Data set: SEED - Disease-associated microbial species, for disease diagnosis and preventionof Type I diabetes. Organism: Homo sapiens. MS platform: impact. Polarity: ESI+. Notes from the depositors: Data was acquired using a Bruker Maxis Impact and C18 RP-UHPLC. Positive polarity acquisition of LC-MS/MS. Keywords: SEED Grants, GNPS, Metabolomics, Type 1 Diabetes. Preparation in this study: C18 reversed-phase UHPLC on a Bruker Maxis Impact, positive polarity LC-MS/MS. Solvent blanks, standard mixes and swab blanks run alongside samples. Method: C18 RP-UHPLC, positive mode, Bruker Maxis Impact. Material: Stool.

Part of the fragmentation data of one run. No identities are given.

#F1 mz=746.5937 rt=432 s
No.,mz,abundance
1,71.0886,50
2,85.1044,121
3,87.0472,52
4,89.0629,483
5,99.1206,61
6,111.1208,40
7,113.1366,89
8,117.0954,78
9,127.1527,74
10,131.0752,55
11,133.0909,999
12,134.0944,70
13,161.1237,39
14,175.1036,54
15,177.1190,538
16,178.1229,55
17,183.2176,46
18,221.1471,150
19,227.2457,42
20,265.1754,60
21,271.2748,60
22,309.2037,41
23,315.3021,86
24,353.2319,28
25,547.3556,70
26,729.5668,245
27,730.5692,111
28,746.5929,561

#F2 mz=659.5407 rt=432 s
No.,mz,abundance
1,71.0886,43
2,85.1042,113
3,87.0473,34
4,89.0630,461
5,99.1205,51
6,111.1211,44
7,113.1364,74
8,117.0956,65
9,125.1372,32
10,127.1529,73
11,131.0754,36
12,133.0910,999
13,134.0945,64
14,175.1030,34
15,177.1191,511
16,178.1226,42
17,183.2184,44
18,221.1469,133
19,227.2461,42
20,265.1752,58
21,271.2740,59
22,309.2043,30
23,315.3029,88
24,415.2705,29
25,459.2992,120
26,641.5105,296
27,642.5128,106
28,659.5406,121

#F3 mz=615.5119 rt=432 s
No.,mz,abundance
1,71.0887,50
2,85.1044,124
3,89.0629,475
4,99.1205,51
5,111.1212,49
6,113.1363,71
7,117.0954,56
8,125.1372,34
9,127.1527,61
10,131.0752,34
11,133.0909,999
12,134.0947,62
13,177.1191,497
14,178.1233,42
15,183.2182,38
16,221.1473,127
17,227.2460,38
18,265.1754,39
19,271.2742,50
20,283.1877,31
21,315.3028,62
22,327.2151,33
23,371.2437,38
24,415.2710,167
25,416.2747,35
26,597.4824,291
27,598.4857,114
28,615.5129,81

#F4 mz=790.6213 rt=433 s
No.,mz,abundance
1,85.1043,97
2,87.0472,52
3,89.0631,419
4,99.1202,52
5,111.1210,43
6,113.1368,89
7,117.0955,98
8,125.1372,35
9,127.1531,77
10,131.0755,63
11,133.0910,999
12,134.0942,74
13,161.1233,51
14,175.1038,59
15,177.1190,570
16,178.1222,53
17,183.2177,66
18,221.1470,160
19,227.2456,53
20,265.1756,73
21,271.2744,85
22,309.2021,47
23,315.3018,94
24,353.2307,36
25,591.3823,51
26,773.5943,252
27,774.5986,139
28,790.6216,765

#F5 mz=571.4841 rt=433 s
No.,mz,abundance
1,71.0885,60
2,85.1044,124
3,89.0631,480
4,97.1048,25
5,99.1207,53
6,111.1206,45
7,113.1368,64
8,117.0951,37
9,125.1369,34
10,127.1532,64
11,133.0908,999
12,134.0945,54
13,177.1191,479
14,178.1230,43
15,183.2186,34
16,221.1467,102
17,227.2461,26
18,239.1579,36
19,265.1759,34
20,271.2746,49
21,283.1874,52
22,315.3028,56
23,327.2144,57
24,371.2426,237
25,372.2461,47
26,553.4531,297
27,554.4574,90
28,571.4827,36

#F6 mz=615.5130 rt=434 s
No.,mz,abundance
1,71.0887,71
2,85.1045,144
3,87.0475,34
4,89.0631,553
5,99.1206,56
6,111.1206,48
7,113.1368,77
8,117.0952,47
9,125.1373,31
10,127.1529,71
11,131.0749,31
12,133.0910,999
13,134.0947,66
14,177.1193,485
15,178.1221,49
16,183.2181,37
17,221.1471,115
18,227.2465,29
19,265.1763,46
20,271.2751,54
21,283.1862,32
22,315.3035,67
23,371.2440,34
24,415.2707,156
25,416.2755,33
26,597.4822,272
27,598.4854,98
28,615.5136,75

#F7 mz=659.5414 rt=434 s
No.,mz,abundance
1,71.0886,50
2,85.1044,130
3,87.0478,27
4,89.0631,445
5,99.1208,59
6,111.1205,42
7,113.1368,79
8,117.0952,57
9,125.1373,31
10,127.1531,73
11,131.0753,38
12,133.0911,999
13,134.0946,66
14,175.1033,33
15,177.1192,504
16,178.1226,41
17,183.2181,47
18,221.1473,127
19,227.2461,47
20,265.1755,60
21,271.2746,65
22,309.2040,34
23,315.3029,82
24,459.2991,124
25,460.3029,28
26,641.5110,289
27,642.5132,101
28,659.5408,116

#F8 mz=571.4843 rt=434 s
No.,mz,abundance
1,71.0889,55
2,85.1047,139
3,89.0632,494
4,99.1207,49
5,111.1211,54
6,113.1369,62
7,117.0955,48
8,125.1376,27
9,127.1529,69
10,131.0747,23
11,133.0910,999
12,134.0944,66
13,177.1192,456
14,178.1229,36
15,183.2186,34
16,221.1476,98
17,227.2462,35
18,239.1587,32
19,265.1754,35
20,271.2743,47
21,283.1862,44
22,315.3027,61
23,327.2147,54
24,371.2431,217
25,372.2469,37
26,553.4548,274
27,554.4575,87
28,571.4847,39

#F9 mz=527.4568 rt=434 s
No.,mz,abundance
1,71.0885,71
2,85.1044,154
3,87.0476,21
4,89.0631,533
5,90.0665,25
6,97.1050,27
7,99.1205,43
8,111.1207,54
9,113.1366,70
10,117.0946,33
11,125.1368,29
12,127.1532,59
13,133.0909,999
14,134.0943,58
15,177.1192,426
16,178.1221,39
17,183.2178,29
18,195.1313,31
19,221.1471,86
20,239.1580,60
21,265.1742,20
22,271.2734,35
23,283.1862,65
24,315.3026,48
25,327.2150,320
26,328.2195,53
27,509.4257,259
28,510.4281,74

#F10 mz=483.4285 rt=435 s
No.,mz,abundance
1,71.0888,98
2,85.1044,201
3,89.0631,638
4,90.0666,36
5,97.1049,42
6,99.1202,49
7,107.0746,25
8,111.1209,47
9,113.1367,66
10,117.0959,25
11,127.1537,49
12,133.0909,999
13,134.0943,53
14,151.1017,24
15,177.1189,420
16,178.1228,32
17,183.2170,21
18,195.1312,88
19,221.1464,39
20,239.1581,101
21,271.2746,23
22,283.1866,441
23,284.1906,63
24,421.3682,20
25,450.3058,41
26,450.8073,21
27,465.3977,253
28,466.4000,60

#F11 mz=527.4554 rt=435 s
No.,mz,abundance
1,71.0886,92
2,85.1043,167
3,87.0475,24
4,89.0630,606
5,90.0668,29
6,97.1048,26
7,99.1203,51
8,111.1211,48
9,113.1366,68
10,117.0950,29
11,125.1375,24
12,127.1530,56
13,133.0909,999
14,134.0948,62
15,177.1191,405
16,178.1230,31
17,183.2177,27
18,195.1296,28
19,221.1473,75
20,227.2467,32
21,239.1590,62
22,271.2747,35
23,283.1866,76
24,315.3022,47
25,327.2147,295
26,328.2173,41
27,509.4257,256
28,510.4293,75

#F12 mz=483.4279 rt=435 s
No.,mz,abundance
1,71.0885,100
2,85.1045,197
3,87.0474,23
4,89.0630,625
5,90.0662,22
6,97.1046,26
7,99.1200,42
8,111.1208,50
9,113.1364,52
10,117.0949,24
11,127.1530,48
12,133.0910,999
13,134.0942,55
14,151.1024,27
15,177.1190,371
16,178.1224,40
17,183.2177,23
18,195.1300,75
19,221.1473,37
20,227.2456,22
21,239.1583,87
22,271.2751,26
23,283.1865,424
24,284.1904,44
25,315.3024,31
26,450.3013,24
27,465.3977,228
28,466.4020,57

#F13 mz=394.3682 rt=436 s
No.,mz,abundance
1,71.0878,273
2,72.0933,28
3,83.0882,35
4,85.1044,447
5,87.0485,48
6,89.0631,919
7,90.0664,60
8,95.0911,34
9,97.1061,93
10,107.0766,94
11,111.1194,50
12,113.1368,67
13,125.1361,48
14,127.1514,32
15,133.0910,966
16,134.0944,115
17,151.1018,155
18,152.1072,37
19,177.1188,238
20,195.1301,999
21,196.1340,78
22,295.1789,33
23,373.2358,33
24,374.2842,171
25,375.2944,57
26,377.3404,293
27,378.3412,53
28,392.2963,456

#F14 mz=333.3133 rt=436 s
No.,mz,abundance
1,85.1015,49
2,89.0633,108
3,91.0581,246
4,92.0610,31
5,105.0369,409
6,107.0883,30
7,109.1039,40
8,133.0914,37
9,149.0650,999
10,150.0696,139
11,207.0615,28
12,233.0805,34
13,240.1754,38
14,240.2774,295
15,241.2788,43
16,251.0933,36

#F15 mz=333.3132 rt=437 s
No.,mz,abundance
1,71.0891,68
2,85.1042,70
3,89.0635,56
4,91.0572,115
5,105.0363,232
6,106.0398,30
7,133.0896,31
8,149.0654,999
9,150.0687,157
10,189.0526,27
11,233.0799,26
12,240.2769,173
13,241.2796,34

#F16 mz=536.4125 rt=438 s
No.,mz,abundance
1,85.1040,22
2,89.0629,149
3,102.0713,36
4,103.0424,21
5,124.0856,33
6,133.0910,229
7,144.0827,30
8,155.1066,31
9,177.1189,136
10,221.1472,38
11,333.2025,27
12,532.4119,51
13,533.4146,999
14,534.4178,210

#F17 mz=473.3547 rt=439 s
No.,mz,abundance
1,71.0879,68
2,80.0581,72
3,85.1042,133
4,87.0467,78
5,89.0631,780
6,102.0716,121
7,124.0844,114
8,133.0911,999
9,134.0954,83
10,144.0831,107
11,146.0995,59
12,155.1057,58
13,166.0960,61
14,175.1031,50
15,177.1199,492
16,178.1228,93
17,207.0605,51
18,221.1473,112
19,251.0909,59
20,277.1076,67
21,289.1746,83
22,333.2020,152
23,375.2170,54
24,377.2266,67
25,450.2960,50
26,471.3535,70

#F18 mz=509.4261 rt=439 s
No.,mz,abundance
1,71.0883,102
2,85.1050,291
3,87.0480,71
4,89.0630,999
5,90.0658,34
6,97.1044,34
7,99.1205,49
8,111.0826,39
9,111.1210,58
10,113.1369,54
11,117.0956,63
12,133.0914,941
13,134.0966,58
14,169.2023,37
15,177.1189,376
16,183.2167,36
17,207.1840,52
18,221.1449,48
19,239.1572,48
20,246.1684,37
21,251.0908,38
22,274.1938,63
23,283.1858,36
24,327.2157,123
25,333.1953,34
26,362.2493,38
27,495.4086,85
28,507.3509,88

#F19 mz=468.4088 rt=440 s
No.,mz,abundance
1,71.0889,88
2,80.0579,49
3,85.1039,192
4,87.0471,57
5,89.0629,787
6,90.0653,58
7,97.1045,42
8,99.1197,37
9,102.0717,94
10,117.0960,41
11,124.0854,49
12,131.0751,30
13,133.0909,999
14,134.0946,79
15,144.0840,36
16,155.1080,58
17,169.2021,32
18,177.1193,406
19,178.1223,53
20,195.1312,35
21,221.1474,69
22,239.1580,40
23,283.1870,70
24,318.2194,76
25,333.2059,36
26,451.3814,34
27,465.3376,40
28,466.3677,40

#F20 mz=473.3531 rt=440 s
No.,mz,abundance
1,71.0890,75
2,80.0584,95
3,85.1043,90
4,87.0478,69
5,89.0628,718
6,102.0715,133
7,124.0856,100
8,133.0910,999
9,134.0944,86
10,144.0820,79
11,155.1038,54
12,166.0966,56
13,175.1019,49
14,177.1189,472
15,178.1222,61
16,221.1483,110
17,251.0897,46
18,277.1071,57
19,289.1735,89
20,333.2013,150
21,375.2153,52
22,377.2310,63
23,450.3033,51
24,471.3502,95

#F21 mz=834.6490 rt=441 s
No.,mz,abundance
1,71.0886,35
2,85.1043,86
3,87.0476,50
4,89.0630,418
5,99.1204,48
6,113.1369,67
7,117.0951,97
8,127.1527,80
9,131.0752,59
10,133.0909,999
11,134.0946,78
12,141.1688,45
13,161.1238,53
14,175.1035,68
15,177.1190,557
16,178.1218,48
17,183.2179,196
18,221.1469,171
19,227.2463,77
20,265.1751,82
21,271.2744,123
22,309.2027,45
23,315.3025,114
24,353.2316,41
25,635.4095,46
26,817.6237,234
27,818.6258,121
28,834.6498,816

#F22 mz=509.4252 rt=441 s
No.,mz,abundance
1,71.0899,62
2,83.0886,41
3,85.1039,199
4,87.0470,60
5,89.0630,886
6,90.0685,33
7,99.1193,37
8,113.1378,35
9,117.0957,66
10,133.0908,999
11,134.0946,69
12,151.1039,30
13,169.2012,85
14,177.1189,390
15,195.1280,31
16,213.2297,44
17,221.1497,47
18,239.1584,41
19,257.2587,51
20,274.1900,58
21,283.1852,30
22,296.2080,34
23,301.2880,33
24,318.2177,41
25,327.2152,118
26,362.2495,42
27,495.4104,98
28,507.3442,46

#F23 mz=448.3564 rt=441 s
No.,mz,abundance
1,85.1042,24
2,89.0633,91
3,102.0710,22
4,103.0431,22
5,133.0911,117
6,144.0820,26
7,166.0969,21
8,177.1199,63
9,277.1041,20
10,296.2052,31
11,333.2022,26
12,385.3265,37
13,444.3560,24
14,445.3588,999
15,446.3631,208

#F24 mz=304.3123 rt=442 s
No.,mz,abundance
1,71.0864,5
2,80.0528,177
3,81.0568,8
4,85.1040,6
5,304.3125,999

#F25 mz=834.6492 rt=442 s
No.,mz,abundance
1,85.1041,79
2,87.0474,53
3,89.0630,430
4,99.1205,50
5,113.1367,77
6,117.0950,106
7,127.1528,81
8,131.0752,78
9,133.0908,999
10,134.0940,63
11,161.1238,53
12,175.1032,70
13,177.1192,581
14,178.1226,52
15,183.2180,209
16,221.1471,162
17,227.2459,92
18,265.1749,73
19,271.2742,128
20,309.2033,40
21,315.3018,109
22,353.2312,35
23,501.2791,37
24,635.4100,47
25,817.6224,231
26,818.6251,123
27,819.6281,38
28,834.6486,839

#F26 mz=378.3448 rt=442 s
No.,mz,abundance
1,71.0884,167
2,72.0933,45
3,85.1048,357
4,89.0635,999
5,90.0659,60
6,97.1054,41
7,107.0756,54
8,125.0999,49
9,126.0509,50
10,133.0905,677
11,134.0931,84
12,135.1223,46
13,151.1019,120
14,177.1199,61
15,195.1303,324
16,230.1634,124
17,245.0769,67
18,251.0883,54
19,262.2276,64
20,263.0921,45
21,277.1059,94
22,280.2451,46
23,337.2212,39
24,355.2308,176
25,373.2428,176

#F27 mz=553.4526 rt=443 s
No.,mz,abundance
1,71.0883,100
2,83.0883,37
3,85.1051,133
4,87.0470,44
5,89.0627,751
6,90.0688,67
7,99.1196,40
8,113.1345,51
9,117.0945,48
10,127.1526,40
11,131.0749,38
12,133.0907,999
13,134.0937,53
14,177.1191,418
15,178.1229,45
16,183.2172,71
17,221.1455,62
18,239.1565,35
19,255.2437,82
20,296.2032,81
21,318.2171,66
22,318.7200,46
23,340.2330,61
24,362.7464,35
25,371.2446,70
26,504.3547,50
27,550.3812,58
28,551.3771,89

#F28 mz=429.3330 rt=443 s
No.,mz,abundance
1,89.0629,14
2,109.1031,6
3,133.0914,8
4,163.0359,7
5,177.1185,10
6,207.0646,7
7,233.0794,7
8,251.0893,8
9,277.1053,12
10,321.1365,5
11,406.2776,9
12,427.3196,13
13,427.3780,7
14,429.3363,999

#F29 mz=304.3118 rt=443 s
No.,mz,abundance
1,71.0180,5
2,80.0525,219
3,81.0560,15
4,85.1049,5
5,89.0273,21
6,304.3123,999

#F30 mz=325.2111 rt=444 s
No.,mz,abundance
1,93.0739,49
2,95.0895,113
3,98.9798,80
4,107.0867,59
5,135.1236,63
6,161.1387,52
7,165.0975,56
8,181.0488,44
9,189.1701,62
10,193.1339,48
11,251.0919,58
12,267.1496,46
13,269.1464,116
14,277.1096,45
15,325.2127,999

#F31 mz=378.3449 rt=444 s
No.,mz,abundance
1,71.0880,152
2,85.1042,367
3,89.0631,999
4,90.0679,65
5,93.0722,55
6,107.0744,100
7,111.1198,68
8,133.0914,599
9,134.0963,71
10,151.1045,107
11,177.1170,55
12,195.1298,397
13,207.0620,41
14,230.1602,96
15,262.2285,80
16,277.1048,47
17,339.2348,46
18,355.2321,58
19,376.2646,58

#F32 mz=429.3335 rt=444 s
No.,mz,abundance
1,81.0728,27
2,89.0633,91
3,95.0897,20
4,97.1039,20
5,102.0721,30
6,133.0915,88
7,134.0942,20
8,135.1209,27
9,147.1233,20
10,155.0901,18
11,157.1073,17
12,159.1212,20
13,161.1397,29
14,177.1200,18
15,183.0896,41
16,207.0631,59
17,217.1268,17
18,233.0791,39
19,251.0908,89
20,277.1074,57
21,321.1368,36
22,355.2297,31
23,357.2459,17
24,406.2763,70
25,406.7815,19
26,427.3188,83
27,427.3805,20
28,429.3354,999

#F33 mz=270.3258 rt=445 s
No.,mz,abundance
1,71.0899,104
2,81.0733,62
3,136.9348,88
4,145.9975,137
5,149.0541,66
6,154.9506,90
7,161.0697,150
8,163.0327,75
9,172.9578,126
10,174.9528,123
11,182.9801,74
12,183.0840,94
13,190.9504,79
14,192.9645,459
15,200.9916,114
16,207.0628,208
17,208.9624,89
18,210.9764,745
19,221.0813,63
20,226.9698,312
21,228.9879,999
22,233.0812,81
23,244.9807,153
24,246.9945,92
25,251.0874,123
26,257.0558,251
27,267.0424,226
28,270.3268,613

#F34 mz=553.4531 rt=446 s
No.,mz,abundance
1,71.0885,123
2,85.1044,159
3,89.0631,743
4,90.0670,31
5,97.1049,31
6,99.1192,52
7,113.1372,67
8,117.0958,40
9,127.1520,30
10,130.1630,34
11,133.0904,999
12,134.0931,77
13,177.1185,412
14,178.1240,41
15,183.2182,67
16,221.1468,34
17,255.2435,45
18,296.2070,83
19,318.2161,108
20,318.7188,31
21,340.2326,515
22,340.7337,209
23,341.2339,85
24,362.2500,44
25,371.2413,62
26,504.3498,53
27,550.3869,48
28,551.3755,87

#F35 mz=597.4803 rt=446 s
No.,mz,abundance
1,71.0877,47
2,85.1043,158
3,87.0467,56
4,89.0630,633
5,99.1215,46
6,109.1057,42
7,111.1213,42
8,113.1369,53
9,117.0951,62
10,127.1517,65
11,133.0906,999
12,134.0944,71
13,177.1192,448
14,183.2180,118
15,221.1468,65
16,227.1372,42
17,270.3289,55
18,318.2174,76
19,340.2333,60
20,362.2472,90
21,384.2623,275
22,384.7640,77
23,415.2705,51
24,531.4099,64
25,548.3768,56
26,594.4135,71
27,595.2769,57
28,595.4169,40

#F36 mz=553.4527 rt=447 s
No.,mz,abundance
1,71.0889,103
2,85.1050,183
3,87.0480,63
4,89.0629,869
5,99.1192,58
6,111.1196,38
7,113.1372,85
8,117.0957,62
9,127.1525,35
10,133.0910,999
11,134.0938,116
12,177.1184,389
13,183.2173,127
14,221.1487,66
15,227.2465,32
16,271.2753,35
17,283.1844,34
18,296.2054,109
19,296.7064,36
20,318.2183,115
21,318.7231,39
22,340.2335,312
23,340.7334,121
24,371.2418,81
25,487.3812,42
26,504.3484,62
27,550.3803,52
28,551.3610,94

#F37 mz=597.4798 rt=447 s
No.,mz,abundance
1,71.0883,62
2,85.1042,149
3,87.0467,82
4,89.0631,626
5,90.0670,55
6,99.1208,49
7,113.1360,69
8,117.0949,95
9,127.1535,58
10,131.0743,40
11,133.0903,999
12,134.0921,76
13,177.1185,368
14,178.1220,46
15,183.2175,110
16,221.1491,59
17,270.3269,47
18,318.2189,52
19,340.2354,74
20,362.2469,55
21,384.2618,212
22,384.7616,89
23,409.3289,38
24,531.4084,64
25,548.3756,77
26,594.4141,124
27,595.2760,85
28,595.4084,42

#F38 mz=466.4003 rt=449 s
No.,mz,abundance
1,71.0879,156
2,85.1047,223
3,87.0469,50
4,89.0625,999
5,90.0658,49
6,97.1059,41
7,107.0875,46
8,133.0902,966
9,134.0939,77
10,135.1214,46
11,149.1381,37
12,161.0715,110
13,177.1184,365
14,180.9964,73
15,183.2150,44
16,195.1283,43
17,221.1494,40
18,230.1594,40
19,239.1588,49
20,252.1764,260
21,277.1044,44
22,283.1857,115
23,318.2208,55
24,318.7202,39
25,321.1331,46
26,399.3338,42
27,446.3477,40
28,464.3484,86

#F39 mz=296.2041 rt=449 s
No.,mz,abundance
1,81.0730,111
2,93.0744,82
3,95.0902,75
4,109.1068,93
5,119.0052,104
6,123.1209,79
7,133.1060,90
8,139.0527,84
9,145.0221,127
10,147.1211,80
11,148.0633,122
12,160.0627,64
13,161.0703,237
14,163.0332,329
15,181.0448,224
16,183.0850,270
17,189.0524,168
18,205.0473,62
19,205.0986,269
20,207.0611,758
21,225.0714,111
22,233.0789,458
23,251.0894,607
24,252.0954,96
25,274.1920,222
26,275.2023,71
27,277.1057,369
28,296.2033,999

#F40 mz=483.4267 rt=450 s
No.,mz,abundance
1,71.0883,96
2,85.1040,179
3,89.0627,789
4,90.0662,34
5,97.1046,25
6,99.1202,41
7,107.0735,21
8,111.1206,22
9,113.1360,50
10,117.0952,27
11,127.1529,59
12,133.0904,999
13,134.0939,58
14,141.1683,29
15,151.1011,32
16,177.1186,359
17,178.1222,37
18,183.2175,109
19,195.1299,76
20,221.1474,36
21,227.2447,28
22,239.1577,83
23,271.2737,40
24,283.1856,403
25,284.1892,48
26,315.3017,28
27,465.3969,176
28,466.3993,48

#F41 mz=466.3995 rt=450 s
No.,mz,abundance
1,71.0874,206
2,83.0883,65
3,85.1046,233
4,86.1076,44
5,89.0625,879
6,97.1052,51
7,99.1207,40
8,107.0731,66
9,113.1379,40
10,119.0913,30
11,133.0905,999
12,134.0930,98
13,135.1229,34
14,151.0998,38
15,155.1048,31
16,159.1211,42
17,161.0700,36
18,177.1179,283
19,183.2199,40
20,195.1273,67
21,239.1569,80
22,252.1738,99
23,283.1857,178
24,284.1918,34
25,339.3071,60
26,399.3345,65
27,463.3209,84
28,464.3474,69

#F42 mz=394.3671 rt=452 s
No.,mz,abundance
1,71.0880,160
2,85.1038,260
3,89.0628,999
4,90.0663,51
5,99.1190,39
6,107.0734,63
7,111.1192,26
8,113.1372,32
9,127.1520,25
10,133.0901,806
11,134.0946,72
12,151.1014,218
13,177.1186,171
14,178.1210,21
15,183.2166,69
16,195.1294,829
17,196.1329,77
18,377.3416,132
19,378.3427,22

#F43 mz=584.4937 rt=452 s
No.,mz,abundance
1,71.0881,43
2,85.1041,162
3,87.0469,50
4,89.0627,439
5,103.0419,107
6,113.1366,40
7,117.0945,38
8,127.1515,72
9,131.0736,38
10,133.0904,999
11,134.0932,49
12,141.1683,51
13,147.0700,35
14,177.1185,470
15,178.1225,68
16,195.1285,37
17,221.1464,102
18,265.1777,38
19,283.1832,46
20,285.2882,45
21,327.2139,75
22,329.3157,55
23,371.2420,273
24,372.2425,63
25,567.4659,275
26,568.4700,108
27,581.3871,35
28,584.4980,161

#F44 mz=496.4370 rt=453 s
No.,mz,abundance
1,71.0884,97
2,85.1042,209
3,87.0474,82
4,89.0624,570
5,103.0419,242
6,103.0791,44
7,127.1518,70
8,133.0905,999
9,134.0958,104
10,141.1689,42
11,147.0719,43
12,175.1027,54
13,177.1184,497
14,178.1209,79
15,195.1299,66
16,221.1450,95
17,239.1557,85
18,251.1577,57
19,283.1864,515
20,284.1872,132
21,297.1642,62
22,399.3354,53
23,443.3532,49
24,479.4125,269
25,480.4092,83
26,493.3528,62
27,494.3257,131
28,494.8320,60

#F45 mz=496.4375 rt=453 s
No.,mz,abundance
1,71.0884,83
2,85.1042,211
3,89.0624,607
4,103.0423,262
5,127.1513,36
6,131.0751,58
7,133.0903,999
8,134.0936,58
9,141.1677,38
10,144.0823,50
11,147.0672,37
12,175.1034,50
13,177.1180,450
14,178.1209,35
15,183.2174,34
16,195.1309,71
17,221.1462,64
18,239.1572,78
19,274.1876,45
20,283.1862,437
21,284.1859,68
22,399.3401,36
23,443.3549,53
24,479.4117,229
25,480.4167,94
26,493.3480,48
27,494.3324,85
28,494.5872,39

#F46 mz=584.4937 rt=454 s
No.,mz,abundance
1,71.0886,49
2,85.1040,124
3,87.0459,44
4,89.0628,506
5,99.1200,35
6,103.0423,156
7,117.0938,47
8,125.1362,34
9,127.1507,57
10,131.0749,43
11,133.0902,999
12,134.0935,91
13,141.1684,82
14,177.1185,599
15,178.1214,43
16,221.1477,104
17,265.1747,36
18,283.1863,53
19,285.2885,41
20,327.2097,48
21,329.3172,49
22,371.2413,282
23,372.2463,63
24,567.4682,315
25,568.4708,128
26,569.4756,32
27,581.3950,34
28,584.4944,141

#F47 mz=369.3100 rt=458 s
No.,mz,abundance
1,95.0899,9
2,109.1066,13
3,147.1214,9
4,158.9998,11
5,207.0608,9
6,245.0814,8
7,263.0874,15
8,317.1967,9
9,324.3356,129
10,325.3441,21
11,367.2123,9
12,367.3003,21
13,369.3105,999

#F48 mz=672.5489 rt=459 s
No.,mz,abundance
1,71.0880,50
2,85.1038,109
3,87.0469,50
4,89.0623,444
5,113.1363,66
6,117.0942,50
7,127.1524,76
8,131.0742,51
9,133.0901,999
10,134.0934,71
11,141.1686,101
12,175.1014,54
13,177.1177,508
14,178.1207,62
15,197.2341,77
16,221.1460,130
17,265.1730,47
18,285.2882,65
19,329.3149,86
20,355.2923,154
21,356.2979,51
22,459.2956,170
23,460.2988,53
24,655.5225,258
25,656.5251,93
26,669.4489,93
27,670.4549,47
28,672.5470,319

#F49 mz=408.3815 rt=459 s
No.,mz,abundance
1,69.0741,33
2,71.0860,31
3,85.1026,95
4,87.0465,28
5,89.0624,202
6,90.0665,28
7,95.0887,27
8,97.1021,29
9,98.9885,26
10,107.0894,24
11,111.1214,24
12,125.1374,25
13,133.0896,300
14,139.1168,25
15,149.0301,25
16,161.1380,24
17,163.0989,32
18,177.1160,87
19,195.1278,299
20,343.2416,24
21,360.2996,46
22,388.2962,409
23,389.3043,76
24,391.3500,69
25,405.3582,24
26,406.2387,33
27,406.3076,999
28,408.3787,32

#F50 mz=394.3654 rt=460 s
No.,mz,abundance
1,71.0879,111
2,85.1037,194
3,89.0625,999
4,90.0653,57
5,99.1198,24
6,107.0725,71
7,113.1358,27
8,133.0899,802
9,134.0935,78
10,151.1015,247
11,177.1171,148
12,178.1195,25
13,183.2175,40
14,195.1285,736
15,196.1320,64
16,303.1927,39
17,377.3389,79

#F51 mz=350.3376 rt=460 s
No.,mz,abundance
1,71.0876,135
2,83.0879,24
3,85.1038,244
4,89.0622,999
5,90.0660,60
6,95.0885,23
7,107.0731,47
8,123.1191,21
9,133.0897,226
10,151.1008,742
11,152.1070,24
12,183.2157,28
13,285.1797,22
14,303.1929,45
15,333.3123,39
